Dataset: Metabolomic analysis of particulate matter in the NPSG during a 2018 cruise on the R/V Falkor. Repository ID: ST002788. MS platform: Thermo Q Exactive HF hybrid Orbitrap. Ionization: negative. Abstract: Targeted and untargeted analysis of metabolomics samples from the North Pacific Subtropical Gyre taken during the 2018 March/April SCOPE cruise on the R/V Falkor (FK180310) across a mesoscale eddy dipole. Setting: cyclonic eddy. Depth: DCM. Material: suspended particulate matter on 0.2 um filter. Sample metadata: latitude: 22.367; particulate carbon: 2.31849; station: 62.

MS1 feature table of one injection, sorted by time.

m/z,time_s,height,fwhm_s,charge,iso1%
98.035,1154,1.4e5,14,-,-
164.082,1154,1.4e5,35,-,-
119.060,1154,1.4e5,7,-,-
176.046,1154,1.3e5,10,-,-
179.057,1154,1.3e5,16,-,-
249.970,1154,1.1e5,14,-,-
142.040,1154,1.1e5,9,-,-
60.869,1155,5.6e5,8,-,-
621.795,1155,1.4e5,8,-,-
417.855,1155,1.0e5,9,-,-
157.051,1156,6.0e5,8,-,-
189.078,1156,3.6e5,9,-,-
548.818,1156,1.6e5,6,-,-
344.877,1156,1.5e5,9,-,-
277.130,1156,1.3e5,16,-,-
442.853,1156,1.2e5,8,-,-
133.059,1156,1.2e5,6,-,-
200.094,1156,8.7e4,9,-,-
126.030,1156,7.8e4,6,-,-
132.867,1157,8.6e4,6,-,-
60.967,1158,5.6e5,8,-,-
61.010,1159,1.7e5,7,-,-
128.034,1159,1.0e5,11,-,-
142.962,1160,1.2e5,15,-,-
61.005,1160,1.5e5,13,-,-
135.030,1160,1.4e5,24,-,-
60.957,1161,2.9e5,25,-,-
60.979,1161,1.9e5,25,-,-
116.933,1161,1.4e5,65,-,-
118.941,1162,2.1e5,32,-,-
196.935,1162,1.6e5,16,-,-
601.800,1162,1.2e5,10,-,-
161.082,1162,1.1e5,24,-,-
182.955,1163,2.1e5,11,-,-
61.026,1163,1.9e5,6,-,-
247.931,1163,1.7e5,19,-,-
259.119,1164,1.0e5,4,-,-
141.965,1165,1.6e5,16,-,-
339.905,1165,1.0e5,6,-,-
203.093,1166,1.2e5,4,-,-
72.008,1166,1.0e5,8,-,-
61.027,1167,2.9e5,23,-,-
248.927,1168,2.0e5,32,-,-
137.940,1168,1.4e5,35,-,-
301.744,1168,1.1e5,8,-,-
394.851,1169,4.1e5,35,-,-
172.062,1169,1.9e5,14,-,-
248.895,1169,2.2e5,34,-,-
94.003,1169,2.1e5,8,-,-
96.008,1169,1.6e5,12,-,-
262.908,1171,5.1e5,23,-,-
76.958,1171,1.6e5,10,-,-
61.036,1172,2.4e5,54,-,-
181.958,1172,2.0e5,21,-,-
99.044,1172,1.7e5,24,-,-
110.043,1172,1.2e5,21,-,-
101.023,1172,9.4e4,5,-,-
418.866,1173,5.7e5,36,-,-
246.898,1173,5.6e5,48,-,-
286.923,1173,5.3e5,38,-,-
328.879,1173,4.9e5,39,-,-
118.040,1173,4.5e5,14,-,-
149.046,1173,3.0e5,8,-,-
434.843,1173,2.8e5,32,-,-
61.018,1173,2.7e5,9,-,-
304.902,1173,2.3e5,6,-,-
166.061,1173,2.1e5,10,-,-
177.946,1173,1.8e5,7,-,-
161.046,1173,1.8e5,12,-,-
61.009,1174,1.9e5,65,-,-
140.933,1174,1.8e5,21,-,-
496.337,1174,1.6e5,6,-,-
462.868,1174,1.2e5,6,-,-
343.897,1174,8.1e4,5,-,-
352.895,1175,6.3e5,36,-,-
337.390,1175,2.4e5,9,-,-
288.888,1175,2.3e5,45,-,-
60.974,1175,2.0e5,34,-,-
185.975,1176,2.6e5,30,-,-
500.816,1177,2.3e5,16,-,-
419.868,1177,1.4e5,9,-,-
283.906,1178,5.2e5,24,-,-
78.918,1178,1.5e5,13,-,-
185.971,1178,1.4e5,6,-,-
291.895,1178,4.1e5,23,-,-
357.884,1178,2.2e5,14,-,-
496.836,1178,1.7e5,6,-,-
312.902,1179,6.3e5,40,-,-
250.921,1179,5.5e5,47,-,-
458.859,1180,2.5e5,28,-,-
97.040,1181,4.0e5,6,-,-
357.386,1181,2.3e5,21,-,-
96.008,1181,2.3e5,10,-,-
376.882,1181,2.1e5,14,-,-
73.028,1181,1.9e5,7,-,-
80.916,1181,1.9e5,19,-,-
463.350,1181,1.8e5,9,-,-
61.010,1181,1.6e5,7,-,-
772.245,1181,1.5e5,5,-,-
74.961,1182,4.2e5,44,-,-
